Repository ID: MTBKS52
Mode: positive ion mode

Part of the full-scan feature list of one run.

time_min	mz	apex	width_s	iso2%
0.08	145.927	2.4e1	4	-
0.11	130.962	5.0e1	6	-
0.15	143.951	2.1e1	7	-
0.20	145.926	3.0e1	7	-
0.24	130.965	4.7e1	11	-
0.27	128.950	4.7e1	17	-
0.28	117.934	2.3e1	7	-
0.30	143.959	2.0e1	6	-
0.31	145.931	3.5e1	6	-
0.31	142.959	1.9e1	7	-
0.36	158.957	8.0e1	23	-
0.37	130.961	3.5e1	5	-
0.38	117.932	2.6e1	7	-
0.40	113.960	4.9e1	31	-
0.43	130.963	5.4e1	19	-
0.43	143.956	2.4e1	4	-
0.49	128.948	3.9e1	19	-
0.55	118.941	1.4e1	5	-
0.57	113.963	4.6e1	7	-
0.63	186.954	2.9e1	7	-
0.68	146.162	3.7e1	4	-
0.69	123.040	1.9e1	4	-
0.70	269.945	8.2e1	3	-
0.70	757.820	4.8e1	3	-
0.70	753.846	4.5e1	3	-
0.70	130.016	2.9e1	4	-
0.70	725.847	2.2e1	3	-
0.71	527.868	8.4e1	4	-
0.71	412.907	8.3e1	4	-
0.71	441.865	8.0e1	3	-
0.71	481.848	5.1e1	3	-
0.71	300.897	5.0e1	5	-
0.71	785.786	5.0e1	3	-
0.71	786.790	4.5e1	3	-
0.71	110.314	4.2e1	2	-
0.71	783.793	4.2e1	4	-
0.71	704.766	3.8e1	3	-
0.71	110.675	3.7e1	3	-
0.71	675.793	3.5e1	3	-
0.71	110.259	3.3e1	2	-
0.71	569.823	3.2e1	2	-
0.71	226.896	2.3e1	4	-
0.71	145.935	1.6e1	2	-
0.72	244.866	7.1e1	4	-
0.72	612.874	7.0e1	4	-
0.72	557.847	6.9e1	3	-
0.72	327.893	5.2e1	4	-
0.72	869.806	5.1e1	2	-
0.72	755.832	4.7e1	3	-
0.72	298.934	3.7e1	3	-
0.72	583.881	3.7e1	3	-
0.72	263.930	3.7e1	4	-
0.72	754.840	3.6e1	4	-
0.72	330.849	3.4e1	4	-
0.72	728.828	2.5e1	3	-
0.72	369.861	1.9e1	4	-
0.73	231.918	8.5e1	4	-
0.73	215.908	6.9e1	4	-
0.73	611.878	5.3e1	3	-
0.73	149.951	3.2e1	3	-
0.73	105.002	3.2e1	4	-
0.73	132.994	3.0e1	4	-
0.73	110.764	2.2e1	2	-
0.74	100.023	4.4e1	5	-
0.74	582.881	3.9e1	4	-
0.74	151.945	1.9e1	4	-
0.79	207.887	8.3e1	2	-
0.84	133.058	2.5e1	4	-
0.85	134.043	6.6e1	9	-
0.85	322.956	3.0e1	4	-
0.86	252.967	8.1e1	4	-
0.86	203.047	7.8e1	4	-
0.86	472.861	5.2e1	3	-
0.89	249.034	6.5e1	4	-
0.92	677.157	7.7e1	2	-
0.92	351.069	4.2e1	4	-
0.92	115.037	3.4e1	4	-
0.93	1032.273	8.5e1	2	-
0.93	136.059	8.0e1	2	-
0.93	364.055	6.4e1	3	-
0.93	631.128	4.4e1	4	-
0.93	576.085	3.8e1	3	-
0.93	558.067	3.1e1	3	-
0.93	106.046	1.9e1	5	-
0.94	145.045	7.7e1	4	-
0.94	738.135	7.2e1	2	-
0.94	189.035	4.0e1	3	-
0.94	396.024	3.8e1	9	-
0.95	133.055	3.6e1	11	-
0.95	157.005	3.1e1	8	-
0.96	265.011	7.9e1	4	-
0.96	455.091	4.7e1	4	-
0.96	861.106	3.8e1	5	-
0.98	169.010	6.4e1	4	-
0.98	607.071	3.8e1	3	-
0.98	569.105	3.0e1	3	-
0.98	517.982	2.1e1	7	-
0.99	174.890	4.7e1	3	-
0.99	585.089	4.6e1	4	-
0.99	565.047	2.5e1	5	-
0.99	113.020	2.0e1	3	-
1.00	227.011	5.6e1	3	-
1.00	212.840	2.4e1	6	-
1.01	501.011	4.0e1	6	-
1.01	518.988	4.0e1	5	-
1.01	210.934	3.5e1	5	-
1.01	279.030	3.2e1	5	-
1.01	652.926	2.9e1	4	-
1.01	165.054	2.4e1	7	-
1.03	105.107	1.4e1	6	-
1.04	123.040	2.7e1	3	-
1.04	448.162	1.5e1	5	-
1.05	490.165	3.4e1	4	-
1.06	495.005	3.5e1	9	-
1.06	141.953	1.7e1	4	-
1.06	385.066	1.6e1	7	-
1.07	489.186	2.2e1	5	-
1.07	174.889	3.0e1	3	-
1.07	476.155	2.1e1	4	-
1.10	490.174	2.0e1	5	-
1.10	293.051	1.7e1	5	-
1.10	175.114	1.6e1	3	-
1.12	247.032	6.3e1	4	-
1.12	365.094	8.8e1	3	-
1.12	127.033	2.4e1	6	-
1.13	189.034	2.7e1	4	-
1.16	134.040	1.7e1	5	-
1.17	247.039	5.6e1	8	-
1.17	324.003	1.4e1	4	-
1.18	165.048	4.3e1	7	-
1.18	115.037	2.6e1	9	-
1.18	275.978	2.5e1	5	-
1.18	139.031	1.7e1	4	-
1.20	123.042	3.1e1	8	-
1.21	230.987	4.1e1	10	-
1.21	543.121	3.7e1	9	-
1.21	157.009	3.7e1	9	-
1.22	215.010	2.0e1	10	-
1.22	189.039	1.8e1	5	-
1.22	133.031	1.7e1	4	-
1.23	276.116	6.4e1	5	-
1.23	141.955	2.8e1	15	-
1.25	129.014	4.5e1	7	-
1.27	275.990	2.9e1	6	-
1.28	428.016	1.4e1	5	-
1.29	589.057	1.7e1	5	-
1.30	277.101	3.5e1	4	-
1.30	174.071	1.9e1	3	-
1.31	123.042	2.3e1	3	-
1.31	127.034	1.9e1	6	-
1.32	152.052	5.9e1	4	-
1.32	136.058	5.7e1	4	-
1.32	101.020	1.4e1	6	-
1.33	261.052	4.4e1	3	-
1.33	130.086	2.7e1	3	-
1.33	147.075	2.3e1	3	-
1.34	113.962	2.2e1	14	-
1.34	544.053	1.4e1	2	-
1.35	263.007	6.4e1	6	-
1.35	437.962	2.5e1	4	-
1.36	189.034	3.4e1	7	-
1.36	263.951	1.9e1	3	-
1.39	123.041	4.8e1	4	-
1.40	407.982	1.4e1	3	-
1.42	433.963	1.6e1	6	-
1.43	104.051	3.7e1	3	-
1.43	134.040	1.6e1	8	-
1.43	130.963	1.5e1	4	-
1.44	151.059	1.5e1	5	-
1.48	123.001	1.8e1	6	-
1.48	381.995	1.5e1	5	-
1.49	449.965	8.6e1	6	-
1.49	141.012	6.3e1	4	-
1.49	143.030	6.2e1	7	-
1.49	462.968	6.1e1	3	-
1.49	405.977	6.0e1	4	-
1.49	450.977	5.7e1	5	-
1.49	148.059	2.7e1	7	-
1.49	454.983	1.8e1	5	-
1.49	187.103	1.4e1	3	-
1.50	227.009	7.7e1	5	-
1.50	187.017	3.0e1	2	-
1.51	222.056	6.5e1	6	-
1.51	157.007	7.7e1	5	-
1.51	439.985	4.6e1	4	-
1.51	189.116	3.7e1	3	-
1.53	230.987	8.4e1	3	-
1.53	157.011	7.6e1	6	-
1.53	215.012	6.6e1	5	-
1.53	147.025	4.6e1	5	-
1.53	485.010	1.9e1	3	-
1.53	874.931	1.8e1	3	-
1.54	406.139	3.6e1	3	-
1.55	229.152	6.0e1	4	-
1.56	673.165	6.8e1	2	-
1.56	229.146	5.0e1	3	-
1.56	381.070	5.0e1	7	-
1.56	158.959	1.9e1	4	-
1.56	130.046	4.8e1	3	-
1.56	153.036	2.4e1	4	-
1.56	175.106	1.9e1	4	-
1.58	158.957	2.8e1	6	-
1.58	346.116	2.0e1	3	-
1.59	166.062	2.9e1	5	-
1.59	130.960	2.2e1	4	-
1.61	157.008	1.8e1	4	-
1.62	121.063	1.7e1	3	-
1.64	228.963	4.4e1	5	-
1.64	229.147	2.6e1	8	-
1.64	211.963	1.7e1	6	-
1.65	256.122	2.4e1	4	-
1.65	124.044	1.9e1	5	-
1.67	113.962	2.1e1	8	-
1.68	141.957	4.2e1	7	-
1.68	148.057	1.8e1	7	-
1.70	130.963	2.3e1	14	-
1.73	182.080	5.7e1	6	-
1.74	143.957	1.9e1	5	-
1.75	128.947	2.5e1	12	-
1.77	348.062	3.6e1	7	-
1.79	141.954	4.5e1	7	-
1.79	158.960	4.5e1	10	-
1.81	696.069	5.7e1	5	-
1.81	313.565	2.6e1	4	-
1.82	130.046	8.2e1	4	-
1.82	645.152	6.0e1	4	-
1.82	290.565	1.9e1	3	-
1.83	169.004	1.8e1	4	-
1.83	333.134	3.6e1	4	-
1.84	113.032	8.7e1	4	-
1.85	416.008	3.5e1	2	-
1.86	113.961	3.4e1	9	-
1.87	166.054	7.4e1	8	-
1.87	241.150	6.9e1	11	-
1.87	119.048	3.5e1	5	-
1.87	524.190	2.5e1	4	-
1.88	666.049	6.7e1	3	-
1.88	119.045	6.1e1	5	-
1.88	124.043	1.7e1	2	-
1.89	355.067	8.8e1	3	-
1.89	289.966	8.3e1	3	-
1.89	152.051	4.9e1	3	-
1.89	298.562	4.9e1	3	-
1.89	290.970	3.6e1	4	-
1.89	189.950	3.6e1	5	-
1.89	535.181	1.7e1	4	-
1.89	471.042	1.6e1	3	-
1.90	221.087	2.5e1	4	-
1.92	189.119	3.8e1	4	-
1.92	188.048	2.3e1	4	-
1.93	142.046	3.9e1	2	-
1.94	128.952	2.7e1	5	-
1.95	260.154	5.5e1	5	-
1.96	260.158	5.7e1	8	-
1.97	121.064	2.7e1	6	-
1.99	247.126	4.0e1	5	-
2.00	229.150	6.7e1	7	-
2.00	219.124	4.9e1	4	-
2.00	649.219	2.2e1	4	-
2.00	311.113	1.9e1	7	-
2.01	233.139	4.6e1	4	-
2.01	702.127	1.9e1	4	-
2.02	780.295	5.4e1	2	-
2.02	116.067	2.6e1	5	-
2.02	130.967	2.6e1	5	-
2.03	116.069	3.1e1	5	-
2.04	284.093	8.7e1	3	-
2.04	288.195	3.2e1	5	-
2.05	385.251	2.0e1	3	-
2.05	613.143	1.7e1	4	-
2.06	253.116	1.5e1	4	-
2.09	130.963	3.3e1	10	-
2.09	239.096	2.9e1	3	-
2.10	261.138	5.9e1	4	-
2.11	241.147	3.5e1	5	-
2.11	113.960	4.5e1	13	-
2.11	128.949	3.7e1	12	-
2.13	307.068	2.0e1	4	-
2.13	116.069	1.5e1	4	-
2.16	203.132	4.4e1	4	-
2.16	422.108	3.5e1	3	-
2.16	230.149	2.6e1	3	-
2.16	123.040	1.7e1	5	-
2.17	478.099	6.1e1	4	-
2.18	120.081	1.5e1	4	-
2.19	481.093	4.6e1	4	-
2.21	568.132	6.5e1	3	-
2.21	317.179	1.6e1	4	-
2.22	304.150	2.0e1	4	-
2.22	150.051	2.3e1	3	-
2.24	158.959	6.9e1	18	-
2.25	491.191	2.7e1	4	-
2.25	306.030	2.3e1	3	-
2.26	160.075	2.7e1	4	-
2.29	356.013	2.4e1	4	-
2.32	189.119	8.0e1	3	-
2.33	128.947	3.6e1	9	-
2.33	113.959	3.6e1	4	-
2.33	283.124	7.0e1	3	-
2.36	314.175	2.5e1	3	-
2.36	162.018	1.5e1	7	-
2.38	215.137	3.2e1	4	-
2.38	166.079	2.3e1	6	-
2.39	217.148	8.2e1	3	-
2.39	318.162	3.6e1	4	-
2.40	128.950	3.8e1	17	-
2.40	145.925	1.7e1	5	-
2.41	322.093	1.4e1	5	-
2.42	321.086	3.7e1	4	-
2.42	114.967	1.4e1	5	-
2.43	130.963	4.3e1	19	-
2.43	215.132	2.8e1	4	-
2.44	111.016	1.6e1	5	-
2.45	158.000	1.4e1	7	-
2.48	111.018	1.7e1	5	-
2.49	186.951	2.2e1	9	-
2.49	141.957	4.1e1	9	-
2.50	116.068	2.3e1	4	-
2.51	180.083	2.7e1	5	-
2.55	103.051	5.4e1	3	-
2.55	132.051	1.8e1	3	-
2.55	149.060	6.5e1	3	-
2.55	338.098	3.6e1	7	-
2.55	107.045	2.1e1	4	-
2.58	179.064	3.5e1	3	-
2.59	348.172	2.1e1	4	-
2.60	311.117	5.6e1	3	-
2.60	745.353	5.3e1	4	-
2.60	434.149	5.0e1	9	-
2.60	137.060	4.4e1	3	-
2.60	344.082	3.8e1	4	-
2.60	141.955	3.8e1	17	-
2.60	130.966	3.3e1	4	-
2.61	368.091	8.5e1	5	-
2.61	186.956	2.2e1	11	-
2.62	369.086	1.8e1	4	-
2.63	228.125	1.9e1	4	-
2.64	308.085	6.3e1	3	-
2.64	169.044	4.2e1	3	-
2.65	384.004	1.8e1	3	-
2.66	217.098	3.5e1	4	-
2.66	261.037	3.3e1	2	-
2.66	382.161	4.9e1	3	-
2.66	128.947	4.3e1	4	-
2.66	157.123	2.0e1	4	-
2.67	433.194	2.1e1	3	-
2.70	186.952	2.5e1	8	-
2.75	279.130	6.1e1	3	-
2.76	130.962	4.2e1	9	-
2.77	158.957	7.6e1	8	-
2.77	158.076	2.1e1	4	-
2.77	145.928	1.6e1	3	-
2.78	242.145	4.2e1	2	-
2.78	516.219	3.3e1	5	-
2.78	274.167	2.8e1	3	-
2.79	243.130	4.3e1	4	-
2.82	128.952	3.8e1	7	-
2.82	422.156	3.5e1	5	-
2.82	112.957	1.4e1	10	-
2.84	130.966	3.8e1	6	-
2.86	132.098	3.6e1	4	-
2.87	132.102	3.4e1	4	-
2.88	113.961	5.1e1	70	-
2.88	401.195	1.6e1	4	-
2.90	235.142	4.6e1	4	-
2.90	157.996	1.5e1	2	-
2.92	128.948	4.2e1	21	-
2.93	243.127	7.2e1	3	-
2.93	247.124	3.9e1	3	-
2.93	135.098	2.6e1	3	-
2.93	470.134	1.9e1	3	-
2.93	261.149	2.1e1	4	-
2.94	141.956	3.2e1	27	-
2.96	332.213	4.4e1	3	-
2.96	213.156	2.2e1	3	-
2.99	186.953	2.8e1	13	-
2.99	235.050	2.5e1	3	-
3.01	146.060	1.9e1	4	-
3.02	158.959	7.9e1	30	-
3.04	111.017	2.0e1	18	-
3.04	145.927	1.4e1	5	-
3.05	501.113	4.6e1	3	-
3.13	157.081	1.9e1	8	-
3.13	158.001	1.8e1	8	-
3.15	116.067	1.6e1	9	-
3.15	130.963	4.6e1	29	-
3.16	186.955	3.1e1	7	-
3.20	146.056	6.2e1	3	-
3.20	159.090	3.2e1	4	-
3.22	353.082	6.3e1	3	-
3.22	427.060	2.4e1	4	-
3.23	207.063	4.8e1	2	-
3.23	483.034	4.7e1	2	-
3.23	295.155	4.4e1	4	-
3.23	421.151	1.5e1	3	-
3.24	177.050	1.7e1	3	-
3.25	158.956	6.4e1	2	-
3.28	186.949	2.9e1	3	-
3.29	111.017	2.8e1	9	-
3.30	494.159	3.0e1	4	-
